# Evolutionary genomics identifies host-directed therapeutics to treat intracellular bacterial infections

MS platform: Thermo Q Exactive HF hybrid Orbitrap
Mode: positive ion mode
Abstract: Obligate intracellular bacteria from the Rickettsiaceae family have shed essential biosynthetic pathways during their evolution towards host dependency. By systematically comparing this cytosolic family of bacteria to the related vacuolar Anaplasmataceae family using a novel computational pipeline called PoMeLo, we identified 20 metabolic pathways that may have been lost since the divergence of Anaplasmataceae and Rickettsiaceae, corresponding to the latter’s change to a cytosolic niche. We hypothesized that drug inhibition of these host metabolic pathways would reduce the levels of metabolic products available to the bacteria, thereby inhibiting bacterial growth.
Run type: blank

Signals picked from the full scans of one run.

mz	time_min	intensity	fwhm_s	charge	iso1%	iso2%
507.424	12.52	2.6e5	41	-	-	-
486.427	12.52	1.8e5	32	-	-	-
448.290	12.52	1.3e5	27	-	-	-
494.441	12.52	1.0e5	45	-	-	-
694.496	12.52	8.1e4	11	-	-	-
561.451	12.52	6.7e4	3	-	-	-
432.296	12.53	3.8e5	49	-	-	-
662.948	12.53	2.8e5	41	-	-	-
427.317	12.53	1.0e5	40	-	-	-
735.062	12.54	8.7e4	31	-	-	-
520.349	12.54	7.6e4	13	-	-	-
645.498	12.54	6.7e4	14	-	-	-
350.207	12.54	6.6e4	3	-	-	-
557.445	12.55	1.4e5	17	-	-	-
330.250	12.55	1.1e5	31	-	-	-
372.319	12.55	9.8e4	51	-	-	-
228.159	12.55	9.2e4	7	-	-	-
308.206	12.55	7.0e4	7	-	-	-
334.199	12.55	3.0e5	51	-	-	-
237.232	12.55	2.4e5	108	-	-	-
412.305	12.55	1.3e5	34	-	-	-
514.495	12.55	9.9e4	18	-	-	-
881.757	12.55	9.2e4	7	-	-	-
326.253	12.55	7.6e4	22	-	-	-
340.259	12.55	7.5e4	9	-	-	-
251.047	12.55	7.1e4	4	-	-	-
363.310	12.55	7.0e4	6	-	-	-
283.274	12.56	9.1e4	20	-	-	-
738.550	12.56	7.5e4	6	-	-	-
478.446	12.57	1.7e5	48	-	-	-
673.529	12.57	1.0e5	38	-	-	-
738.058	12.57	9.4e4	42	-	-	-
736.061	12.57	9.0e4	30	-	-	-
1220.181	12.57	3.1e5	3	1	87	39
524.306	12.57	1.9e5	40	-	-	-
660.952	12.57	1.5e5	36	-	-	-
588.447	12.57	7.8e4	3	-	-	-
484.383	12.57	7.1e4	12	-	-	-
456.368	12.58	1.2e5	40	-	-	-
540.447	12.59	4.3e5	129	-	-	-
576.417	12.59	2.5e5	51	-	-	-
404.264	12.59	1.9e5	42	-	-	-
364.284	12.59	1.9e5	57	-	-	-
414.113	12.59	1.6e5	13	-	-	-
502.316	12.59	1.3e5	38	-	-	-
280.175	12.59	8.7e4	22	-	-	-
303.225	12.59	8.4e4	18	-	-	-
262.050	12.59	8.0e4	25	-	-	-
583.560	12.59	7.3e4	8	-	-	-
650.510	12.59	6.6e4	5	-	-	-
270.152	12.59	6.6e4	7	-	-	-
628.499	12.60	2.1e5	65	-	-	-
325.248	12.60	1.9e5	57	-	-	-
644.494	12.60	1.9e5	74	-	-	-
864.799	12.60	6.8e4	5	-	-	-
563.466	12.60	9.6e4	15	-	-	-
430.126	12.60	8.6e4	12	-	-	-
450.358	12.60	6.7e4	8	-	-	-
251.000	12.61	2.6e5	63	-	-	-
464.431	12.61	2.1e5	25	-	-	-
229.109	12.61	1.9e5	27	-	-	-
399.394	12.61	1.5e5	40	-	-	-
302.141	12.61	9.4e4	36	-	-	-
722.527	12.61	8.9e4	6	-	-	-
590.551	12.61	8.8e4	12	-	-	-
412.254	12.62	2.0e5	55	-	-	-
287.149	12.62	1.7e5	42	-	-	-
426.321	12.62	8.6e4	25	-	-	-
350.207	12.62	6.8e4	6	-	-	-
661.952	12.62	1.7e5	22	-	-	-
374.253	12.62	1.6e5	36	-	-	-
230.102	12.62	9.8e4	27	-	-	-
283.274	12.62	7.5e4	6	-	-	-
862.787	12.62	7.2e4	4	-	-	-
353.316	12.62	7.0e4	2	-	-	-
348.214	12.62	6.9e4	6	-	-	-
221.117	12.63	2.0e5	40	-	-	-
702.536	12.63	1.5e5	15	-	-	-
420.355	12.63	7.8e4	4	-	-	-
293.195	12.63	7.5e4	11	-	-	-
420.405	12.63	6.9e4	6	-	-	-
502.422	12.64	3.3e5	40	-	-	-
618.464	12.64	1.4e5	52	-	-	-
616.459	12.64	1.1e5	30	-	-	-
253.180	12.64	6.8e4	6	-	-	-
342.191	12.65	2.1e5	22	-	-	-
795.588	12.65	1.5e5	14	-	-	-
256.136	12.65	1.1e5	25	-	-	-
275.233	12.65	1.0e5	15	-	-	-
516.332	12.65	9.0e4	29	-	-	-
918.846	12.65	8.6e4	14	-	-	-
295.088	12.65	6.6e4	9	-	-	-
552.483	12.65	6.5e4	9	-	-	-
252.997	12.65	2.1e5	43	-	-	-
279.159	12.65	1.3e5	31	-	-	-
716.552	12.65	8.5e4	35	-	-	-
414.231	12.65	8.3e4	11	-	-	-
732.546	12.65	8.0e4	10	-	-	-
332.999	12.65	7.8e4	14	-	-	-
361.342	12.66	1.3e5	41	-	-	-
688.520	12.66	1.2e5	14	-	-	-
422.171	12.67	1.4e5	16	-	-	-
452.358	12.67	8.9e4	11	-	-	-
279.279	12.67	7.3e4	21	-	-	-
536.165	12.67	7.3e4	3	-	-	-
539.020	12.67	1.5e5	5	1	36	-
408.156	12.67	1.4e5	12	-	-	-
285.154	12.67	1.2e5	23	-	-	-
738.550	12.67	8.1e4	3	-	-	-
542.426	12.67	7.2e4	25	-	-	-
250.141	12.67	6.7e4	23	-	-	-
436.187	12.68	9.6e4	16	-	-	-
619.469	12.68	6.5e4	4	-	-	-
595.008	12.69	1.5e5	5	1	38	-
573.025	12.69	6.8e4	3	-	-	-
277.910	12.70	1.2e5	15	-	-	-
1343.288	12.70	2.7e5	3	1	103	51
784.527	12.70	1.2e5	3	-	-	-
487.393	12.71	3.8e5	3	-	-	-
595.588	12.71	2.6e5	5	-	-	-
473.264	12.71	2.1e5	3	-	-	-
623.620	12.71	1.9e5	5	-	-	-
516.427	12.71	1.8e5	35	-	-	-
443.359	12.71	1.5e5	11	-	-	-
713.490	12.71	1.0e5	55	-	-	-
371.163	12.71	9.9e4	56	-	-	-
365.105	12.71	9.1e4	3	-	-	-
251.248	12.71	8.9e4	27	-	-	-
721.506	12.72	4.2e5	3	1	52	17
400.248	12.72	2.9e5	5	1	24	-
589.530	12.72	2.7e5	1	-	-	-
414.264	12.72	2.7e5	3	1	24	-
490.410	12.72	2.3e5	3	1	34	-
534.452	12.72	2.2e5	3	1	51	-
230.248	12.72	2.2e5	126	-	-	-
335.880	12.72	1.5e5	2	-	-	-
386.232	12.72	1.5e5	2	-	-	-
357.147	12.72	1.3e5	3	-	-	-
277.922	12.72	1.1e5	2	-	-	-
548.467	12.72	1.1e5	2	-	-	-
504.426	12.72	1.1e5	3	-	-	-
470.246	12.72	8.8e4	2	-	-	-
480.395	12.72	8.7e4	7	-	-	-
326.253	12.72	8.6e4	3	-	-	-
396.332	12.72	8.6e4	3	-	-	-
440.358	12.72	7.3e4	4	-	-	-
329.157	12.72	4.3e5	6	-	-	-
441.297	12.72	4.1e5	3	1	33	-
254.172	12.72	3.9e5	25	-	-	-
432.280	12.72	3.4e5	4	1	20	-
332.290	12.72	3.3e5	3	-	-	-
685.435	12.72	3.2e5	13	-	-	-
221.222	12.72	3.1e5	4	-	-	-
263.269	12.72	2.9e5	39	-	-	-
362.899	12.72	1.8e5	2	-	-	-
389.228	12.72	1.7e5	11	-	-	-
266.157	12.72	1.5e5	10	-	-	-
553.459	12.72	1.4e5	2	-	-	-
300.201	12.72	1.3e5	27	-	-	-
370.280	12.72	1.2e5	3	-	-	-
646.011	12.72	1.1e5	2	-	-	-
327.201	12.72	1.1e5	5	-	-	-
456.230	12.72	1.0e5	2	-	-	-
251.047	12.72	1.0e5	9	-	-	-
385.292	12.72	1.0e5	3	-	-	-
250.903	12.72	9.7e4	2	-	-	-
326.378	12.72	9.5e4	4	-	-	-
345.897	12.72	9.4e4	5	-	-	-
236.072	12.72	8.5e4	3	-	-	-
361.235	12.72	8.3e4	12	-	-	-
309.227	12.73	3.7e5	3	-	-	-
305.157	12.73	3.5e5	3	-	-	-
389.250	12.73	3.1e5	3	-	-	-
373.219	12.73	3.0e5	3	-	-	-
464.894	12.73	2.7e5	2	-	-	-
476.306	12.73	2.7e5	3	-	-	-
461.358	12.73	2.6e5	2	-	-	-
520.332	12.73	2.5e5	3	-	-	-
420.332	12.73	2.4e5	3	-	-	-
340.393	12.73	2.4e5	3	-	-	-
384.296	12.73	2.4e5	4	-	-	-
396.906	12.73	2.3e5	2	-	-	-
441.209	12.73	2.2e5	6	1	30	-
296.220	12.73	2.2e5	7	-	-	-
559.517	12.73	2.1e5	2	1	41	-
349.183	12.73	1.9e5	3	-	-	-
368.264	12.73	1.8e5	3	-	-	-
328.919	12.73	1.8e5	2	-	-	-
587.549	12.73	1.8e5	2	-	-	-
430.389	12.73	1.6e5	3	-	-	-
450.277	12.73	1.6e5	3	-	-	-
304.300	12.73	1.6e5	3	-	-	-
303.178	12.73	1.6e5	3	-	-	-
345.188	12.73	1.5e5	3	-	-	-
354.248	12.73	1.5e5	3	-	-	-
311.929	12.73	1.4e5	3	-	-	-
443.334	12.73	1.4e5	3	-	-	-
332.331	12.73	1.3e5	3	-	-	-
464.293	12.73	1.3e5	5	-	-	-
250.178	12.73	1.3e5	2	-	-	-
